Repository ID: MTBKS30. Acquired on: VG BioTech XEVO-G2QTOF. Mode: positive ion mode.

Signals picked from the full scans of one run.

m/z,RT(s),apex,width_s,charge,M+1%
500.341,520,2.2e2,3,-,-
158.960,520,3.9e2,5,-,-
141.980,520,2.2e2,4,-,-
148.059,520,1.8e2,4,-,-
514.316,520,1.6e2,2,-,-
169.082,521,2.4e2,4,-,-
464.680,521,2.2e2,2,1,31
130.049,521,1.7e2,5,-,-
495.240,521,1.7e2,2,-,-
493.227,521,2.6e2,5,-,-
186.982,521,2.2e2,2,-,-
472.307,522,5.1e2,5,-,-
451.240,522,1.6e2,4,-,-
156.989,522,1.4e2,4,-,-
450.165,522,1.4e2,1,-,-
267.170,522,1.4e2,3,-,-
493.236,522,4.0e2,3,-,-
500.333,522,3.2e2,4,-,-
267.181,522,1.5e2,4,-,-
329.256,522,1.2e2,1,-,-
176.091,522,1.2e2,3,-,-
335.195,523,1.5e2,2,-,-
279.230,523,2.6e2,2,-,-
295.228,523,1.7e2,2,-,-
223.986,523,1.6e2,4,-,-
190.951,523,1.2e2,2,-,-
125.096,523,1.2e2,2,-,-
297.242,524,2.2e2,2,-,-
142.119,524,2.7e2,1,-,-
130.051,524,1.7e2,3,-,-
112.515,524,1.7e2,3,-,-
500.348,524,1.4e2,2,-,-
438.263,524,1.5e2,2,-,-
449.676,525,4.1e2,7,-,-
469.268,525,1.8e2,4,-,-
611.169,525,1.3e2,1,-,-
455.265,525,1.2e2,2,-,-
415.268,525,3.4e2,2,-,-
91.505,525,2.0e2,2,-,-
148.060,525,1.8e2,4,-,-
